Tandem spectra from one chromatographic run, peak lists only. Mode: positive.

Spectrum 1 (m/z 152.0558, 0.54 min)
peak_mz = np.array([89.0580, 94.0597, 111.0069, 129.0100, 130.0175, 135.0277, 152.0579])
relInt = np.array([7, 8, 6, 8, 8, 12, 100])

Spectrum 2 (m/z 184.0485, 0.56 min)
peak_mz = np.array([97.9667, 113.9631, 119.0699, 120.0266, 122.0349, 133.0342, 141.9590, 142.9604, 148.0395, 149.0685, 151.0290, 159.9673, 162.0381, 166.0504])
relInt = np.array([48, 21, 8, 19, 7, 12, 15, 7, 65, 7, 8, 56, 15, 100])

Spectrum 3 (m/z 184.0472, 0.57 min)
peak_mz = np.array([84.9578, 97.9696, 113.9419, 113.9622, 115.0050, 131.9745, 141.9586, 143.9541, 148.0381, 159.9690, 160.9691, 165.0695, 166.0485, 177.9768])
relInt = np.array([9, 14, 9, 15, 9, 20, 56, 14, 39, 58, 9, 8, 100, 14])

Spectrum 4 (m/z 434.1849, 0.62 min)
peak_mz = np.array([95.0863, 169.0990, 183.9686, 201.0708, 204.1369, 247.0207, 304.1177, 308.2090, 342.0619, 363.1079, 392.1825, 394.1733, 404.1409, 434.1836])
relInt = np.array([8, 10, 8, 25, 10, 11, 10, 11, 9, 12, 17, 9, 9, 100])

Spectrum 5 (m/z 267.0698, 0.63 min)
peak_mz = np.array([113.0190, 115.9763, 119.0351, 131.0004, 136.0619, 137.0457, 138.0539, 147.0825, 149.0085, 152.0568, 167.0709, 177.0923, 220.0925])
relInt = np.array([11, 4, 8, 3, 100, 60, 5, 4, 4, 25, 4, 7, 4])

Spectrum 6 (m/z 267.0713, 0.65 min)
peak_mz = np.array([110.0326, 110.0709, 113.0181, 135.0284, 136.0615, 137.0145, 137.0450, 149.0121, 152.0549, 185.9517, 198.0107, 211.1036, 251.0965, 267.0750])
relInt = np.array([7, 6, 7, 8, 47, 8, 100, 7, 19, 8, 9, 10, 6, 6])

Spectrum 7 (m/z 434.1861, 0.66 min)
peak_mz = np.array([114.0509, 130.9987, 169.0887, 169.1082, 201.0713, 206.0072, 272.1508, 290.1735, 306.1520, 321.1014, 323.1604, 334.8698, 394.9084, 434.1883])
relInt = np.array([7, 7, 8, 9, 13, 7, 6, 7, 12, 9, 7, 12, 12, 100])

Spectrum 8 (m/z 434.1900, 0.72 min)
peak_mz = np.array([127.0883, 150.0145, 161.0405, 169.0969, 215.0252, 264.0044, 267.1931, 272.1402, 273.1071, 278.9591, 323.1550, 335.8791, 412.1581, 434.1896])
relInt = np.array([12, 9, 7, 11, 7, 9, 7, 7, 8, 7, 7, 7, 7, 100])

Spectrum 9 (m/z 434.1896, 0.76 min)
peak_mz = np.array([126.0893, 169.0953, 183.1178, 186.9562, 201.0638, 268.1687, 289.1766, 307.1370, 342.0212, 366.0574, 387.1929, 392.1756, 409.8191, 434.1881])
relInt = np.array([6, 9, 6, 6, 11, 6, 9, 6, 6, 6, 7, 6, 7, 100])

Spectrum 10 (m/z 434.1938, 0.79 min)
peak_mz = np.array([127.0805, 147.0643, 169.0984, 170.1272, 183.1102, 187.0857, 201.0690, 238.0245, 259.1009, 259.9341, 289.1676, 292.1945, 416.1798, 434.1896])
relInt = np.array([4, 5, 9, 4, 4, 5, 13, 4, 4, 5, 6, 6, 9, 100])

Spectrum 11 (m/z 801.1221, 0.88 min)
peak_mz = np.array([117.0697, 145.0652, 162.0882, 163.0739, 164.0768, 177.0064, 180.1004, 181.1016, 196.0339, 446.8697, 622.0257, 705.9824])
relInt = np.array([12, 16, 13, 10, 4, 6, 100, 14, 4, 3, 14, 7])

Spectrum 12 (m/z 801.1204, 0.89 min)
peak_mz = np.array([117.0706, 145.0662, 163.0751, 180.1016, 181.1060, 195.0207, 622.0298, 623.0214])
relInt = np.array([8, 9, 8, 100, 13, 3, 11, 3])

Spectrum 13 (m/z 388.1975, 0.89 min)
peak_mz = np.array([117.0695, 127.0801, 145.0636, 149.0143, 162.0887, 163.0715, 166.0849, 180.1021, 182.1021, 206.1706, 243.9430, 258.1100, 260.1563, 274.1436])
relInt = np.array([19, 4, 12, 4, 6, 5, 8, 100, 4, 6, 4, 5, 4, 4])

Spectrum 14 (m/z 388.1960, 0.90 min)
peak_mz = np.array([117.0714, 145.0628, 152.1014, 157.9671, 162.0916, 163.0755, 180.0629, 180.1026, 181.1025, 243.2120, 261.0333, 269.0411, 272.1831, 340.1039])
relInt = np.array([7, 12, 5, 5, 15, 17, 4, 100, 15, 5, 4, 4, 7, 5])

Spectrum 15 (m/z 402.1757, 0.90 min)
peak_mz = np.array([115.9619, 117.0677, 120.0798, 145.0652, 155.0606, 162.0902, 163.0702, 180.1015, 181.1049, 182.1062, 203.1431, 332.9340, 342.8999, 344.0684])
relInt = np.array([5, 21, 5, 13, 7, 9, 5, 100, 11, 4, 5, 4, 6, 4])

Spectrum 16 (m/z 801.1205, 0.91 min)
peak_mz = np.array([117.0688, 145.0661, 162.0930, 163.0730, 180.1016, 181.1034, 622.0287])
relInt = np.array([9, 6, 8, 18, 100, 14, 7])

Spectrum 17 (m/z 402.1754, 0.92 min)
peak_mz = np.array([117.0682, 120.0810, 145.0651, 146.0668, 163.0777, 167.0690, 180.1023, 181.1032, 216.1866, 254.0932, 299.0411, 339.1909, 359.0100, 396.9865])
relInt = np.array([10, 7, 18, 6, 21, 4, 100, 7, 7, 6, 5, 4, 4, 5])

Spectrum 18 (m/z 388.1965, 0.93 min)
peak_mz = np.array([117.0693, 118.0710, 145.0634, 146.0684, 162.0912, 163.0750, 180.1017, 181.1033])
relInt = np.array([13, 5, 21, 6, 5, 20, 100, 12])

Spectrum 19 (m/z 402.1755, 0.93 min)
peak_mz = np.array([117.0705, 145.0669, 146.0658, 162.0883, 163.0744, 180.1001, 181.1052, 268.9214])
relInt = np.array([13, 9, 4, 11, 15, 100, 8, 3])

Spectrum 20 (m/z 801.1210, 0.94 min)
peak_mz = np.array([115.0513, 117.0688, 145.0639, 162.0897, 163.0758, 180.1020, 181.1059, 622.0287])
relInt = np.array([3, 12, 6, 4, 11, 100, 11, 11])

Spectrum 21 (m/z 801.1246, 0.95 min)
peak_mz = np.array([117.0696, 145.0638, 162.0897, 163.0754, 180.1014, 181.1060, 622.0314])
relInt = np.array([13, 12, 8, 7, 100, 13, 10])

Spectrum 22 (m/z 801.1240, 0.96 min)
peak_mz = np.array([117.0689, 145.0643, 162.0909, 163.0772, 180.1016, 181.1035, 622.0316])
relInt = np.array([7, 18, 4, 8, 100, 12, 10])

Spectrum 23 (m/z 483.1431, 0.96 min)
peak_mz = np.array([180.1025, 202.0816, 232.9637, 252.8427, 253.0646, 254.0739, 265.9258, 283.0122, 326.9596, 327.0432, 415.9011, 422.0041, 464.1488, 483.1389])
relInt = np.array([8, 9, 8, 10, 100, 9, 8, 8, 8, 8, 9, 8, 11, 46])

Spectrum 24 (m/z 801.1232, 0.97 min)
peak_mz = np.array([117.0710, 145.0646, 162.0894, 163.0755, 180.1018, 181.1034, 622.0264])
relInt = np.array([12, 14, 4, 12, 100, 9, 12])

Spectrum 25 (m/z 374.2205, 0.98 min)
peak_mz = np.array([117.0685, 118.0655, 123.0564, 145.0665, 162.0902, 162.9621, 180.1024, 181.1051, 206.0071, 252.0510, 264.0895, 301.0218, 307.9841, 336.1853])
relInt = np.array([7, 9, 9, 13, 23, 13, 100, 10, 10, 9, 14, 10, 9, 10])

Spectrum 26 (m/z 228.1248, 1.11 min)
peak_mz = np.array([79.0222, 88.0452, 144.9929, 154.0760, 164.1001, 177.0411, 180.9443, 186.9572, 192.0946, 204.9643, 205.9712, 210.0709, 210.1031, 211.1042])
relInt = np.array([25, 25, 19, 26, 100, 18, 22, 55, 25, 19, 22, 24, 48, 21])

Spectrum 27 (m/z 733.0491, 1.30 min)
peak_mz = np.array([298.7970, 349.0026, 377.0182, 377.2296, 404.1099, 437.9945, 455.9854, 469.9621, 569.9922, 622.0255, 623.0414, 640.9968, 644.0081, 647.1211])
relInt = np.array([11, 11, 16, 13, 12, 12, 11, 12, 14, 100, 14, 17, 66, 13])

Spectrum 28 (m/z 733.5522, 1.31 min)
peak_mz = np.array([246.9233, 271.8053, 376.1479, 377.0248, 393.9980, 498.0376, 540.0015, 542.0187, 602.0228, 620.6229, 621.9448, 622.0251, 640.9850, 644.0075])
relInt = np.array([14, 19, 14, 52, 17, 13, 15, 12, 13, 13, 12, 92, 18, 100])

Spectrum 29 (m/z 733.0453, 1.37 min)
peak_mz = np.array([149.0127, 363.2608, 379.7229, 385.9910, 386.0244, 478.4868, 487.1232, 496.4066, 507.0616, 575.8470, 602.0182, 622.0246, 643.4854, 644.0061])
relInt = np.array([42, 22, 18, 23, 32, 20, 18, 20, 23, 18, 29, 100, 20, 73])

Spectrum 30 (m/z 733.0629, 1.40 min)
peak_mz = np.array([113.0298, 149.0106, 166.9961, 240.0724, 377.0171, 460.9917, 602.0065, 622.0312, 623.0313, 637.4077, 641.4948, 644.0056, 656.0414, 697.9948])
relInt = np.array([36, 57, 33, 37, 68, 34, 60, 100, 41, 34, 37, 94, 40, 38])

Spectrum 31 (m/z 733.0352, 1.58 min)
peak_mz = np.array([149.0136, 167.0205, 302.0659, 310.0519, 313.9495, 342.2007, 386.0115, 541.0961, 621.9579, 622.0274, 642.8790, 644.0169, 677.9834, 721.0069])
relInt = np.array([25, 32, 16, 26, 18, 16, 31, 26, 24, 100, 16, 99, 17, 16])

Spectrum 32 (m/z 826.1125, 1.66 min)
peak_mz = np.array([205.0960, 246.9138, 333.0453, 348.9765, 362.8427, 391.0213, 396.9770, 434.9318, 506.0445, 539.9927, 602.0215, 610.5458, 622.0249, 623.0159])
relInt = np.array([21, 9, 9, 10, 7, 8, 7, 7, 7, 15, 15, 9, 100, 12])

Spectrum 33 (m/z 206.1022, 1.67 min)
peak_mz = np.array([115.0542, 118.0634, 132.0811, 144.0780, 146.0608, 188.0703, 189.0751])
relInt = np.array([3, 10, 5, 5, 18, 100, 5])

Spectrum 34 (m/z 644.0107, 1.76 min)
peak_mz = np.array([162.9600, 208.9662, 273.0491, 392.8997, 401.1060, 413.9643, 459.1801, 503.1433, 549.0309, 552.1100, 561.9908, 602.0231, 641.5033, 644.0148])
relInt = np.array([4, 4, 4, 6, 5, 5, 5, 6, 4, 6, 4, 14, 8, 100])

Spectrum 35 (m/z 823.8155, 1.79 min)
peak_mz = np.array([182.9417, 188.0694, 200.2461, 203.0509, 205.0982, 232.1216, 348.1661, 476.0051, 486.1780, 493.5997, 567.0249, 622.0284, 623.0311, 713.2249])
relInt = np.array([10, 15, 8, 9, 24, 8, 7, 7, 7, 7, 8, 100, 15, 7])

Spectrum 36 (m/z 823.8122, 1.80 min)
peak_mz = np.array([126.0469, 138.0530, 146.0650, 188.0711, 190.9804, 204.0849, 205.0969, 206.1006, 247.9261, 290.9236, 366.1473, 508.1771, 622.0281, 623.0352])
relInt = np.array([8, 11, 7, 8, 7, 20, 42, 9, 10, 8, 7, 7, 100, 8])

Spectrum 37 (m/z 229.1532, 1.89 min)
peak_mz = np.array([86.0961, 89.9396, 112.0768, 116.0693, 117.0746, 119.9731, 140.0655, 166.1247, 181.9480, 184.1380, 186.9532, 192.0820, 206.9671, 229.1525])
relInt = np.array([47, 10, 9, 97, 11, 9, 10, 13, 9, 14, 11, 10, 9, 100])

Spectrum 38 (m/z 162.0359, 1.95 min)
peak_mz = np.array([112.0157, 115.0501, 121.0134, 126.0469, 134.0067, 136.0712, 139.0313, 141.0185, 142.0390, 152.0373, 153.0347, 153.1971, 158.9946, 162.0370])
relInt = np.array([9, 8, 9, 8, 9, 6, 6, 7, 18, 9, 25, 8, 7, 100])

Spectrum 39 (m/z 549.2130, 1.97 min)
peak_mz = np.array([275.1109, 297.0931, 298.0938])
relInt = np.array([13, 100, 11])

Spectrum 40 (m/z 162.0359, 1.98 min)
peak_mz = np.array([100.9395, 117.0747, 117.9819, 118.0308, 120.9561, 124.0085, 133.0334, 141.0113, 142.0359, 145.0183, 145.0624, 150.9911, 153.0301, 162.0372])
relInt = np.array([9, 6, 7, 12, 9, 11, 30, 5, 17, 6, 6, 7, 37, 100])

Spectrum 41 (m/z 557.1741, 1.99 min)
peak_mz = np.array([159.0288, 166.0877, 177.0503, 205.0470, 221.0670, 289.0814, 291.0737, 292.0759, 305.0519, 306.0563, 307.0569, 309.0901, 330.1703, 557.1781])
relInt = np.array([10, 9, 12, 6, 10, 13, 100, 13, 33, 6, 10, 8, 6, 50])

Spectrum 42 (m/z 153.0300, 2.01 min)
peak_mz = np.array([113.0367, 114.9743, 115.0071, 117.1251, 119.0370, 120.0251, 124.0262, 132.9797, 133.0325, 139.0308, 142.0399, 148.0354, 150.9887, 153.0311])
relInt = np.array([7, 7, 9, 11, 8, 39, 10, 7, 81, 9, 24, 9, 12, 100])

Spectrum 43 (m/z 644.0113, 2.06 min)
peak_mz = np.array([137.0946, 204.0839, 222.0937, 297.0391, 435.9804, 493.1055, 514.6071, 525.0610, 563.4445, 564.2563, 605.6216, 611.2531, 641.0098, 644.0115])
relInt = np.array([7, 5, 6, 8, 10, 8, 7, 6, 6, 7, 8, 7, 26, 100])

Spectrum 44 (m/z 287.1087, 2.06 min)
peak_mz = np.array([118.0745, 128.1017, 150.9892, 156.0806, 168.0463, 222.1149, 229.0730, 231.0831, 239.0896, 243.1091, 251.0629, 261.0160, 267.1071, 285.1738])
relInt = np.array([87, 73, 81, 87, 76, 73, 89, 76, 76, 100, 87, 76, 95, 78])

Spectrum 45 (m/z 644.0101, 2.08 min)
peak_mz = np.array([153.0943, 322.1497, 333.0640, 343.7687, 351.7719, 373.9687, 381.1393, 503.1284, 531.6098, 535.1423, 557.3319, 558.4188, 597.9939, 644.0123])
relInt = np.array([7, 9, 9, 8, 8, 7, 8, 7, 8, 8, 7, 7, 10, 100])

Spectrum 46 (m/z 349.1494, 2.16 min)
peak_mz = np.array([129.0718, 166.0821, 213.1420, 216.0273, 230.1162, 230.9269, 285.0801, 288.9936, 291.1406, 292.1414, 303.1729, 314.1895, 333.1137, 349.1456])
relInt = np.array([9, 8, 12, 10, 7, 7, 9, 9, 22, 7, 7, 9, 11, 100])

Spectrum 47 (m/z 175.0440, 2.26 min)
peak_mz = np.array([103.0390, 104.0302, 113.0197, 113.0370, 115.0041, 117.0372, 126.0435, 133.0323, 135.0472, 142.0399, 146.0411, 151.0285, 155.0464, 175.0437])
relInt = np.array([1, 1, 1, 1, 1, 1, 3, 6, 1, 3, 16, 1, 21, 100])

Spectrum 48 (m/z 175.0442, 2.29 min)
peak_mz = np.array([113.0349, 114.9699, 115.0081, 126.0444, 132.9818, 133.0338, 135.0475, 142.0393, 146.0406, 150.9903, 151.0268, 155.0467, 175.0439])
relInt = np.array([1, 2, 1, 2, 1, 5, 2, 3, 12, 1, 2, 34, 100])

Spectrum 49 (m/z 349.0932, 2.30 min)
peak_mz = np.array([163.0282, 195.0568, 203.0570, 218.0815, 221.0691, 227.2000, 282.1022, 283.0639, 291.0815, 305.0965, 332.1592, 332.3843, 347.1354, 347.1738])
relInt = np.array([37, 49, 28, 23, 100, 36, 24, 25, 68, 30, 25, 28, 34, 49])

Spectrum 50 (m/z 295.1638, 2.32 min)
peak_mz = np.array([87.0461, 95.0620, 131.0625, 133.0859, 136.0779, 147.0909, 175.0770, 195.1151, 200.0566, 201.1069, 235.0995, 246.0506, 293.1859, 295.1624])
relInt = np.array([7, 8, 7, 10, 8, 16, 8, 16, 7, 9, 7, 9, 8, 100])

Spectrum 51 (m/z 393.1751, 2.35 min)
peak_mz = np.array([84.0827, 181.1014, 182.0859, 231.0975, 275.1069, 277.0958, 311.9657, 330.9884, 333.0283, 340.1170, 358.9555, 391.1165, 391.1985, 393.1732])
relInt = np.array([8, 8, 9, 9, 8, 8, 9, 13, 9, 9, 10, 8, 17, 100])

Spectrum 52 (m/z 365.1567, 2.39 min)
peak_mz = np.array([305.1564, 363.1627, 365.1602])
relInt = np.array([9, 100, 12])

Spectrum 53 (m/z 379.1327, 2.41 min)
peak_mz = np.array([207.0558, 251.0821, 277.0978, 319.1354, 321.1216, 377.1420, 379.1320])
relInt = np.array([4, 4, 6, 24, 3, 100, 79])

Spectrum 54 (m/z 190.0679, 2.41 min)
peak_mz = np.array([113.0365, 117.0364, 126.0440, 135.0499, 139.0524, 145.0164, 148.0561, 152.0609, 155.0458, 161.0637, 163.0268, 168.0547, 181.0387, 190.0675])
relInt = np.array([3, 1, 5, 1, 9, 2, 5, 2, 4, 28, 1, 3, 2, 100])

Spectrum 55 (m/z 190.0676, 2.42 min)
peak_mz = np.array([117.0413, 126.0453, 135.0470, 139.0523, 146.0384, 148.0559, 158.1225, 160.0672, 161.0367, 161.0653, 163.0293, 168.0528, 181.0366, 190.0674])
relInt = np.array([2, 5, 1, 10, 2, 8, 1, 2, 1, 22, 2, 4, 1, 100])

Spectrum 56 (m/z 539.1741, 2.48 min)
peak_mz = np.array([169.1204, 283.1176, 296.2760, 360.1516, 419.2243, 446.6508, 470.1122, 495.2461, 521.0555, 536.2584, 537.0750, 537.1944, 537.2637, 539.1718])
relInt = np.array([4, 4, 4, 4, 12, 5, 5, 4, 5, 4, 4, 4, 4, 100])

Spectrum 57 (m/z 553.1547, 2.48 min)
peak_mz = np.array([133.0841, 149.0104, 169.0744, 301.0880, 301.1133, 375.2217, 405.2100, 450.2404, 453.2212, 473.0459, 473.1954, 474.2049, 551.2418, 553.1503])
relInt = np.array([7, 5, 7, 7, 8, 5, 5, 6, 5, 5, 100, 15, 9, 43])

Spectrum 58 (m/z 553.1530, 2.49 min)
peak_mz = np.array([208.9906, 241.1157, 275.1096, 317.1600, 347.0612, 348.1359, 406.0825, 473.1992, 473.9130, 474.2008, 488.0629, 550.2553, 551.1829, 553.1500])
relInt = np.array([3, 3, 3, 4, 3, 3, 4, 100, 5, 12, 3, 6, 3, 20])

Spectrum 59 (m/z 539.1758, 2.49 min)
peak_mz = np.array([95.0806, 199.1878, 227.0014, 268.1262, 269.1186, 299.1542, 307.1703, 395.0460, 419.1528, 419.2231, 427.0925, 451.0466, 537.2587, 539.1733])
relInt = np.array([12, 10, 12, 14, 10, 12, 10, 10, 11, 11, 12, 13, 22, 100])

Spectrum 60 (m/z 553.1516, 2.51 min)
peak_mz = np.array([81.0376, 84.0425, 136.0748, 220.1038, 276.0656, 280.1381, 354.1111, 401.0133, 473.1981, 474.2039, 544.1732, 551.2205, 551.3842, 553.1500])
relInt = np.array([5, 5, 4, 5, 5, 4, 5, 6, 100, 25, 5, 9, 4, 26])

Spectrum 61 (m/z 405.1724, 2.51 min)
peak_mz = np.array([183.0752, 219.0921, 219.1281, 272.0865, 273.0470, 278.0616, 283.2697, 319.1326, 365.1056, 368.2020, 383.0655, 401.0746, 403.2325, 405.1744])
relInt = np.array([5, 5, 10, 6, 6, 5, 7, 10, 6, 6, 12, 17, 5, 100])

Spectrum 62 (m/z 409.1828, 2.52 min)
peak_mz = np.array([275.1065, 319.1393, 323.1156, 349.1818, 407.1888, 409.1831])
relInt = np.array([4, 7, 3, 7, 72, 100])

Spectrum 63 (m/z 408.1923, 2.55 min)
peak_mz = np.array([349.1836, 350.1876, 408.1922])
relInt = np.array([59, 10, 100])

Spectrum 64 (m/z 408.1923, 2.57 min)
peak_mz = np.array([349.1835, 350.1873, 408.1927])
relInt = np.array([56, 8, 100])

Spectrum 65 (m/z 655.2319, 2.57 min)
peak_mz = np.array([89.0585, 103.0380, 131.0712, 133.0858, 147.0659, 156.0101, 177.1118, 191.0917, 271.0314, 272.0334, 385.2064, 386.2096, 387.2145])
relInt = np.array([9, 12, 3, 15, 4, 19, 7, 4, 26, 3, 100, 20, 3])

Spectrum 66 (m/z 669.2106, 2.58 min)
peak_mz = np.array([103.0384, 147.0653, 156.0111, 157.0122, 191.0925, 235.1176, 271.0317, 272.0343, 273.0274, 353.1791, 399.1858, 400.1896])
relInt = np.array([16, 5, 41, 4, 7, 6, 100, 13, 9, 11, 54, 10])

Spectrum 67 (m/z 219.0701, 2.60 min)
peak_mz = np.array([126.0447, 139.0514, 146.0421, 148.0587, 152.0593, 155.0478, 159.0508, 161.0648, 168.0557, 177.0416, 181.0632, 190.0674, 196.0687, 219.0703])
relInt = np.array([6, 10, 13, 4, 2, 9, 4, 12, 15, 4, 4, 25, 3, 100])

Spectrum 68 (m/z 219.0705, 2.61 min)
peak_mz = np.array([117.0383, 126.0446, 133.0319, 139.0496, 146.0433, 148.0596, 155.0455, 161.0656, 162.0911, 163.0301, 168.0538, 181.0615, 190.0673, 219.0713])
relInt = np.array([4, 6, 4, 9, 12, 5, 17, 23, 5, 6, 38, 6, 27, 100])

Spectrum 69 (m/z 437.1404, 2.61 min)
peak_mz = np.array([145.0198, 189.0450, 207.0561, 221.0662, 233.0733, 251.0793, 277.0943, 349.1863, 363.1655, 379.1249, 381.1218, 435.1412, 435.2223, 437.1392])
relInt = np.array([2, 2, 2, 3, 4, 7, 3, 4, 4, 4, 2, 2, 22, 100])

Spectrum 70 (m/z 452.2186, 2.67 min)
peak_mz = np.array([393.2098, 394.2137, 452.2187])
relInt = np.array([65, 9, 100])

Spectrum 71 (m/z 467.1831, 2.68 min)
peak_mz = np.array([207.0535, 233.0688, 251.0806, 349.1849, 365.1485, 407.1889, 408.1923, 465.1947, 467.1834])
relInt = np.array([4, 3, 6, 5, 3, 19, 4, 97, 100])

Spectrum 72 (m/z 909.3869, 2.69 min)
peak_mz = np.array([365.1519, 423.1566, 465.1839, 466.1822, 467.1795, 468.1834, 469.1855, 481.1584, 482.1637, 483.1558])
relInt = np.array([5, 6, 13, 5, 100, 21, 4, 67, 17, 9])

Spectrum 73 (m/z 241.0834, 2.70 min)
peak_mz = np.array([126.0432, 139.0508, 146.0417, 148.0567, 155.0468, 159.0484, 161.0648, 168.0551, 181.0630, 183.0798, 190.0667, 203.0758, 212.0816, 241.0840])
relInt = np.array([6, 8, 11, 9, 6, 9, 14, 23, 7, 9, 12, 17, 23, 100])

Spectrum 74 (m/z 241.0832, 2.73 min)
peak_mz = np.array([139.0533, 145.0162, 146.0413, 155.0453, 159.0482, 161.0665, 168.0558, 181.0627, 183.0759, 190.0653, 203.0762, 212.0824, 218.0835, 241.0833])
relInt = np.array([4, 4, 6, 5, 8, 16, 15, 9, 6, 14, 13, 21, 4, 100])

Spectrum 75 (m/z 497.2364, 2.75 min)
peak_mz = np.array([157.0722, 203.0201, 211.1516, 248.0368, 249.1195, 347.0469, 403.0710, 407.1829, 408.2009, 437.2371, 481.3403, 494.2309, 495.2424, 497.2359])
relInt = np.array([1, 1, 1, 1, 1, 1, 2, 1, 1, 2, 1, 2, 27, 100])

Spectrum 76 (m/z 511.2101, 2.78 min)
peak_mz = np.array([233.0714, 251.0802, 277.0961, 393.2111, 451.2159, 452.2216, 509.2203, 511.2106])
relInt = np.array([3, 6, 3, 7, 17, 4, 96, 100])

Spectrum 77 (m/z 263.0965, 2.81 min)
peak_mz = np.array([146.0407, 155.0464, 159.0487, 161.0643, 168.0547, 181.0619, 183.0792, 190.0658, 203.0738, 212.0804, 225.0892, 234.0942, 240.0923, 263.0971])
relInt = np.array([13, 8, 7, 11, 22, 14, 5, 6, 12, 14, 12, 11, 6, 100])

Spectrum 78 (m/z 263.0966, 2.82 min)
peak_mz = np.array([139.0517, 146.0422, 155.0464, 161.0663, 168.0543, 181.0624, 183.0769, 190.0661, 203.0749, 212.0810, 225.0882, 234.0965, 240.0957, 263.0968])
relInt = np.array([10, 14, 8, 8, 13, 13, 7, 10, 12, 13, 10, 11, 9, 100])

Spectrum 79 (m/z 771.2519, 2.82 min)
peak_mz = np.array([103.0382, 103.0758, 133.0866, 147.0653, 156.0119, 191.0904, 235.1185, 285.0210, 287.0186, 323.1732, 441.2337, 487.2390, 488.2430, 489.2462])
relInt = np.array([39, 4, 4, 17, 20, 7, 9, 22, 10, 4, 9, 100, 23, 4])

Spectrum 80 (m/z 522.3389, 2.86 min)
peak_mz = np.array([87.0430, 89.0588, 103.0378, 133.0849, 134.0884, 177.1117, 178.1160, 221.1376, 265.1649, 503.3053, 504.3080, 505.3122, 520.3325, 522.3394])
relInt = np.array([3, 36, 4, 45, 5, 23, 3, 7, 3, 100, 23, 5, 88, 5])

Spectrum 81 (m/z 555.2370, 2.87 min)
peak_mz = np.array([163.0247, 189.0417, 207.0533, 233.0695, 251.0793, 277.0956, 321.1198, 423.1911, 453.1999, 495.2411, 496.2407, 497.2262, 553.2458, 555.2373])
relInt = np.array([1, 2, 3, 3, 5, 4, 1, 1, 1, 2, 1, 1, 13, 100])

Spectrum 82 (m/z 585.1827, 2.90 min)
peak_mz = np.array([205.0176, 219.0312, 249.0401, 293.0673, 351.0732, 364.0852, 394.0921, 395.1382, 421.1208, 482.1523, 483.1472, 527.1757, 583.1801, 585.1832])
relInt = np.array([10, 5, 9, 8, 5, 5, 5, 5, 7, 9, 5, 12, 5, 100])

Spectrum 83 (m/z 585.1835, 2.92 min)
peak_mz = np.array([222.0186, 249.0441, 263.0196, 263.0568, 293.0682, 306.0412, 439.1281, 469.1650, 482.1430, 483.1456, 527.1752, 583.1788, 583.3002, 585.1866])
relInt = np.array([8, 8, 9, 9, 12, 9, 7, 11, 20, 8, 14, 8, 10, 100])

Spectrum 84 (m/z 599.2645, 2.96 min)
peak_mz = np.array([481.2621, 539.2678, 540.2697, 597.2731, 599.2661])
relInt = np.array([6, 18, 5, 100, 47])

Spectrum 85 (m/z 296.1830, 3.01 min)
peak_mz = np.array([80.0538, 87.0425, 89.0589, 90.0615, 102.0679, 103.0399, 111.0730, 124.0798, 133.0858, 142.0904, 146.0949, 155.0969, 177.1109, 239.1470])
relInt = np.array([24, 5, 100, 5, 15, 5, 7, 23, 79, 4, 7, 8, 22, 6])

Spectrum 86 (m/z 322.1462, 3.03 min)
peak_mz = np.array([146.0403, 159.0489, 162.0913, 168.0537, 174.0706, 183.0766, 203.0768, 207.0534, 225.0888, 227.1037, 233.0689, 247.1004, 271.1277, 322.1464])
relInt = np.array([6, 5, 48, 9, 4, 4, 5, 4, 9, 6, 5, 5, 4, 100])

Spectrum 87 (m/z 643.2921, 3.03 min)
peak_mz = np.array([79.0550, 93.0661, 105.0676, 163.0257, 207.0541, 233.0731, 251.0809, 277.0970, 525.2889, 583.2991, 584.2892, 585.2819, 641.2988, 643.2935])
relInt = np.array([1, 1, 1, 1, 2, 1, 2, 1, 3, 6, 2, 1, 29, 100])

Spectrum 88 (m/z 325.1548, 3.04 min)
peak_mz = np.array([136.0742, 145.0670, 146.0414, 148.0643, 155.0590, 162.0909, 163.0961, 164.0708, 177.0470, 182.0820, 207.0562, 272.1247, 323.1499, 325.1566])
relInt = np.array([10, 10, 4, 4, 5, 83, 16, 24, 6, 7, 4, 5, 23, 100])

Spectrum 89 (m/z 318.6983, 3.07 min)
peak_mz = np.array([80.0538, 89.0589, 102.0670, 103.0381, 124.0804, 133.0856, 134.0895, 146.0932, 155.0985, 164.1055, 168.1073, 177.1121, 199.1262, 221.1383])
relInt = np.array([16, 100, 28, 5, 24, 100, 6, 9, 30, 6, 6, 37, 6, 10])

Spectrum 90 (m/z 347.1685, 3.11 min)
peak_mz = np.array([89.0583, 103.0374, 133.0970, 144.0762, 163.0308, 168.0594, 219.1101, 293.1451, 296.1342, 308.1568, 344.1639, 344.6656, 345.1595, 347.1681])
relInt = np.array([1, 2, 1, 1, 1, 1, 1, 1, 1, 1, 1, 1, 3, 100])

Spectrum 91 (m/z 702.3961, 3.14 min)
peak_mz = np.array([701.2990, 701.3934, 702.3031, 702.3968])
relInt = np.array([11, 100, 3, 34])

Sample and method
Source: Homo sapiens
Instrument: maXis impact HD
Study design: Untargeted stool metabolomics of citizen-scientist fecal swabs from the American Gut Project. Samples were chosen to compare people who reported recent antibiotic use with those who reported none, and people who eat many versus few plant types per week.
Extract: 90% ethanol-water
Material: stool (fecal swab)
Method: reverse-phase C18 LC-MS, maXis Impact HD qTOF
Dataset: American Gut Phase 1 - Metabolomics
